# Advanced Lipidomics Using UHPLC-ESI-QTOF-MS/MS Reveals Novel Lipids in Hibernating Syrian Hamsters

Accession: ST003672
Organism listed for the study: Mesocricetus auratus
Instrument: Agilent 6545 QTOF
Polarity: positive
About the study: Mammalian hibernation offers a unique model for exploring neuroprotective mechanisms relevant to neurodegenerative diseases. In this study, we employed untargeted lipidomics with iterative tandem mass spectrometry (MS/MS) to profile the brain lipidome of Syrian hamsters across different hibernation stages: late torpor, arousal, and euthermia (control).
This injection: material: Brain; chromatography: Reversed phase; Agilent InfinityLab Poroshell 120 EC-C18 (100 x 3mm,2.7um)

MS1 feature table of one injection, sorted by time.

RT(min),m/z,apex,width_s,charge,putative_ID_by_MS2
11.66,866.719,1.1e4,5,1,
11.66,870.714,7.9e3,4,1,
11.66,772.585,7.3e3,5,1,
11.66,626.619,7.1e3,5,1,
11.66,809.632,6.8e3,5,-,
11.66,786.646,4.5e3,5,1,
11.66,768.635,4.3e3,5,1,
11.66,844.697,3.2e3,5,-,
11.66,844.607,3.1e3,17,1,PS 40:2; C46H86NO10P [M+H]+
11.66,794.567,2.4e3,5,1,
11.66,409.320,2.1e3,13,1,
11.68,834.644,3.9e4,5,1,
11.68,801.659,1.7e4,7,1,
11.68,765.584,1.4e4,5,1,
11.68,812.663,1.2e4,8,-,
11.68,794.650,8.5e3,5,1,HexCer 41:3;O2; C47H87NO8 [M+H]+
11.68,760.629,6.8e3,4,-,
11.68,850.616,2.1e3,5,1,
11.68,391.284,1.9e3,52,-,
11.71,761.652,1.6e4,4,1,
11.71,783.639,3.0e3,6,-,
11.73,780.633,3.3e4,6,1,
11.73,758.650,1.6e4,6,1,
11.73,816.704,1.5e4,6,1,
11.73,638.619,1.2e4,6,1,
11.73,623.619,1.0e4,6,1,
11.73,842.718,3.9e3,4,1,
11.73,805.677,2.7e3,6,-,
11.73,565.566,2.6e3,10,1,
11.73,827.675,2.3e3,6,-,
11.73,438.379,2.1e3,418,-,
11.73,580.566,1.9e3,6,-,
11.75,807.651,3.3e3,4,-,
11.75,589.461,3.1e3,29,-,
11.75,817.645,2.1e3,8,-,
11.78,526.519,1.2e4,10,1,
11.78,781.587,1.0e4,4,-,
11.78,818.648,8.1e3,8,1,
11.78,368.425,5.2e3,53,-,
11.78,776.620,5.1e3,6,1,
11.78,589.530,4.6e3,6,-,
11.80,548.504,5.3e4,6,1,
11.80,780.590,1.2e4,6,-,
11.80,807.595,9.0e3,6,-,
11.80,803.638,5.0e3,10,1,
11.80,475.414,4.8e3,6,1,
11.80,802.571,3.7e3,6,1,
11.80,746.605,2.3e3,6,1,
11.82,774.538,5.0e3,6,1,
11.85,730.575,7.6e4,5,1,
11.85,752.557,1.3e4,5,1,
11.85,788.626,1.2e4,4,-,
11.85,772.621,6.2e3,7,1,
11.87,826.679,3.2e5,5,1,
11.87,848.661,3.0e5,5,1,
11.87,884.732,2.7e5,4,1,
11.87,808.668,2.2e5,5,1,
11.87,800.662,1.1e5,5,1,
11.87,822.645,1.1e5,5,1,
11.87,858.715,8.4e4,4,1,
11.87,782.652,8.0e4,5,1,
11.87,756.591,2.4e4,5,1,
11.87,748.622,9.7e3,5,1,PC O-34:0; C42H86NO7P [M+H]+
11.87,864.632,9.4e3,5,1,
11.87,664.624,8.6e3,8,1,
11.87,811.676,5.5e3,5,-,
11.87,930.661,4.0e3,6,1,
11.87,778.571,3.5e3,7,1,
11.87,638.608,2.6e3,5,-,
11.87,825.654,2.2e3,5,-,
11.87,639.612,1.9e3,7,-,
11.89,774.637,3.6e4,7,1,
11.89,612.556,1.6e4,4,1,
11.89,617.512,1.5e4,4,1,
11.89,640.588,4.6e3,23,-,
11.89,515.413,2.9e3,36,-,
11.89,796.619,1.9e3,6,-,
11.91,652.636,1.4e5,4,1,
11.91,662.572,3.3e4,6,1,DG 38:4; C41H72O5 [M+NH4]+
11.91,594.582,2.3e4,4,1,
11.91,576.571,1.3e4,4,-,
11.91,667.527,1.3e4,4,-,
11.91,616.564,8.4e3,4,-,
11.91,581.561,3.9e3,11,1,
11.93,868.737,3.3e5,4,1,
11.93,832.666,3.0e5,4,1,
11.93,810.684,2.8e5,5,1,
11.93,792.671,4.0e4,4,1,
11.93,678.651,1.9e4,6,1,
11.93,842.719,1.7e4,4,1,
11.93,784.665,1.5e4,5,1,
11.93,806.649,1.5e4,4,1,
11.93,620.598,3.4e3,9,1,
11.93,648.628,3.0e3,4,1,
11.93,638.573,2.7e3,6,1,
11.95,813.687,2.2e5,5,1,
11.95,835.669,3.4e4,5,-,
11.95,787.669,1.4e4,5,1,
11.95,917.667,2.6e3,5,-,
11.97,802.678,9.9e4,4,1,
11.97,824.660,9.6e4,4,1,
11.97,828.693,6.5e4,5,1,
11.97,850.675,6.1e4,6,1,
11.97,704.667,3.1e4,4,1,
11.97,860.730,2.7e4,4,1,
11.97,790.633,1.9e4,5,1,
11.97,886.745,1.7e4,5,1,
11.97,640.622,4.4e3,4,-,
11.97,666.640,3.0e3,5,-,
11.97,866.649,2.9e3,7,-,
11.97,775.605,2.3e3,5,-,
11.99,816.650,8.7e4,5,1,
11.99,836.662,7.5e4,6,1,
11.99,874.702,3.1e4,5,1,
11.99,796.667,2.4e4,4,1,
11.99,842.664,1.4e4,5,1,PC 40:2; C48H92NO8P [M+H]+
11.99,862.674,1.4e4,7,1,
11.99,668.619,6.9e3,24,1,
11.99,840.692,6.6e3,6,1,
11.99,838.632,6.0e3,6,1,
11.99,793.618,5.6e3,5,-,
11.99,900.717,5.3e3,6,1,
11.99,822.680,5.2e3,4,1,
11.99,898.744,4.8e3,5,1,
11.99,762.644,3.2e3,4,1,
11.99,800.618,2.8e3,4,1,
11.99,906.661,2.2e3,5,-,
11.99,744.590,2.0e3,5,-,
12.03,721.508,9.6e4,22,1,
12.03,834.681,9.4e4,5,1,
12.03,870.751,6.7e4,5,-,
12.03,812.699,6.1e4,4,-,
12.03,808.664,1.4e4,5,1,
12.03,844.734,9.5e3,6,1,
12.03,786.681,9.2e3,4,-,
12.03,696.650,2.8e3,24,-,
12.03,654.650,2.8e3,4,1,
12.03,680.666,2.1e3,4,-,
12.03,916.682,2.0e3,8,-,
12.05,663.454,2.7e4,25,1,
12.05,947.287,1.7e4,4,1,
12.05,846.679,8.7e3,8,1,
12.05,906.259,5.4e3,4,1,
12.05,820.663,4.6e3,6,-,
12.05,882.751,4.2e3,4,1,
12.05,825.695,2.8e3,6,-,
12.05,809.614,2.1e3,4,-,
12.08,815.701,3.2e4,4,1,
12.08,692.666,8.5e3,6,1,
12.08,532.439,4.7e3,36,1,
12.08,789.683,3.7e3,4,-,SM 40:0;O2; C45H93N2O6P [M+H]+
12.08,667.646,2.4e3,14,-,
12.10,838.677,2.2e4,6,-,
12.10,876.690,6.3e3,6,-,
12.10,651.651,5.6e3,6,-,
12.10,854.707,2.6e3,10,1,
12.10,827.701,2.0e3,7,-,
12.12,850.676,1.5e5,6,1,
12.12,828.693,4.7e4,6,1,
12.12,758.606,4.4e4,6,1,
12.12,886.746,3.7e4,7,1,
12.12,810.682,3.7e4,6,1,
12.12,573.466,1.2e4,25,1,
12.12,780.588,1.2e4,6,-,
12.12,866.648,9.2e3,7,1,
12.12,784.621,7.8e3,4,1,
12.12,802.569,4.0e3,6,-,
12.12,932.677,2.9e3,6,1,
12.12,806.603,2.6e3,4,1,
12.15,619.527,2.9e3,4,-,
12.15,800.653,2.3e3,8,-,
12.17,554.551,3.0e4,7,1,
12.17,647.459,2.7e4,6,1,
12.17,645.543,1.3e4,6,-,
12.17,640.587,7.7e3,6,1,DG 36:1; C39H74O5 [M+NH4]+
12.17,661.517,4.4e3,4,-,
12.17,605.549,3.1e3,4,-,
12.20,706.684,2.3e5,4,1,
12.20,648.629,3.6e4,4,1,
12.20,834.680,2.7e4,7,1,
12.20,670.611,2.5e4,4,1,
12.20,630.618,1.6e4,4,1,
12.20,1021.305,9.7e3,4,1,
12.20,870.750,6.1e3,6,-,
12.20,686.584,3.3e3,4,-,
12.20,980.278,2.6e3,4,1,
12.20,603.532,2.2e3,6,-,
12.20,814.701,1.9e3,4,-,
12.22,680.666,7.4e3,6,1,
12.22,802.667,4.5e3,7,1,
12.24,853.694,1.5e4,8,1,
12.24,795.632,3.6e3,4,-,
12.24,609.593,3.5e3,19,1,
12.24,864.690,2.8e3,4,-,
12.24,868.660,2.4e3,11,-,
12.26,815.704,5.0e3,7,1,
12.26,1030.782,2.2e3,6,-,
12.29,836.695,1.2e4,4,-,
12.29,870.694,3.5e3,6,1,
12.29,872.765,2.8e3,7,1,
